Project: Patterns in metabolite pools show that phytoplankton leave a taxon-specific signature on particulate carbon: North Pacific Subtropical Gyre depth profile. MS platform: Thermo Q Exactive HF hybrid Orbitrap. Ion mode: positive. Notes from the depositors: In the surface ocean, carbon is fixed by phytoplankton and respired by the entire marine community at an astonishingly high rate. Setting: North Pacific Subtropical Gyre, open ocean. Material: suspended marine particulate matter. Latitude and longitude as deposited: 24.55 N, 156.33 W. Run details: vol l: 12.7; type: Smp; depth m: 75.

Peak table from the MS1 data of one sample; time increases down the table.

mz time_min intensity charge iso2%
128.951 1.55 1.4e5 - -
194.068 1.55 1.4e5 - -
303.105 1.55 8.8e4 - -
171.063 1.55 4.0e4 - -
186.981 1.55 4.0e4 - -
231.171 1.55 1.4e5 - -
183.989 1.55 7.9e4 - -
247.021 1.55 4.1e4 - -
129.054 1.55 4.0e4 - -
111.044 1.56 6.4e5 - -
123.056 1.56 4.4e5 - -
109.029 1.56 4.2e5 - -
141.047 1.56 3.9e5 - -
145.050 1.56 1.6e5 - -
110.522 1.56 1.5e5 - -
115.039 1.56 1.4e5 - -
126.055 1.56 1.3e5 - -
159.113 1.56 7.8e4 - -
97.029 1.56 5.9e4 - -
123.081 1.56 5.6e4 - -
173.081 1.56 5.2e4 - -
207.029 1.56 7.2e4 - -
133.086 1.56 5.1e4 - -
210.019 1.56 4.9e4 - -
124.041 1.57 5.5e5 - -
245.100 1.57 1.2e5 - -
214.064 1.57 7.2e4 - -
197.117 1.57 4.2e4 - -
180.575 1.57 1.1e5 - -
148.977 1.57 9.9e4 - -
399.347 1.57 4.1e4 - -
171.099 1.58 1.7e5 - -
117.055 1.58 1.2e5 - -
196.550 1.58 4.2e4 - -
171.102 1.59 6.5e4 - -
328.197 1.59 5.8e4 - -
154.061 1.59 4.2e4 - -
300.165 1.60 1.1e5 - -
321.116 1.60 4.4e4 - -
129.979 1.60 4.3e4 - -
310.186 1.60 1.1e5 - -
153.049 1.60 7.6e4 - -
145.050 1.60 6.5e4 - -
347.131 1.60 5.5e4 - -
249.133 1.61 5.9e5 1 -
99.045 1.61 2.6e5 - -
110.522 1.61 1.9e5 - -
305.100 1.61 1.8e5 - -
344.192 1.61 6.4e4 - -
161.081 1.61 4.9e4 - -
100.064 1.61 9.1e4 - -
136.073 1.62 1.0e5 - -
299.258 1.62 4.0e4 - -
283.175 1.62 5.9e5 1 -
300.202 1.62 5.7e5 1 -
328.233 1.62 4.4e5 1 -
237.123 1.62 8.1e4 - -
294.145 1.62 4.1e4 - -
123.055 1.63 1.8e5 - -
228.072 1.63 3.9e4 - -
223.118 1.63 3.9e4 - -
148.080 1.63 3.9e4 - -
342.212 1.64 4.4e4 - -
319.136 1.65 1.0e5 - -
183.988 1.65 7.9e4 - -
314.181 1.65 5.8e4 - -
111.541 1.65 4.9e4 - -
267.134 1.65 4.5e4 - -
214.115 1.65 7.3e4 - -
282.191 1.65 6.7e4 - -
222.706 1.65 4.4e4 - -
124.041 1.66 4.1e5 - -
259.115 1.66 1.8e5 - -
219.123 1.66 5.5e4 - -
241.216 1.66 4.1e4 - -
121.101 1.66 4.0e4 - -
302.196 1.66 9.0e4 - -
349.147 1.66 5.5e4 - -
141.047 1.67 3.3e5 - -
127.050 1.67 2.2e5 - -
101.035 1.67 7.6e4 - -
129.055 1.67 7.6e4 - -
99.014 1.67 4.3e4 - -
213.283 1.67 5.7e4 - -
214.900 1.67 5.3e4 - -
216.095 1.68 2.1e5 - -
295.129 1.68 1.6e5 - -
303.142 1.68 6.1e4 - -
131.534 1.68 4.4e4 - -
127.050 1.71 1.8e5 - -
213.110 1.71 1.0e5 - -
180.575 1.71 9.8e4 - -
146.961 1.71 7.4e4 - -
202.082 1.71 4.2e4 - -
183.988 1.72 8.7e4 - -
96.081 1.73 1.3e5 - -
180.575 1.73 8.6e4 - -
245.136 1.73 6.3e4 - -
123.056 1.74 4.2e5 - -
113.024 1.74 3.1e5 - -
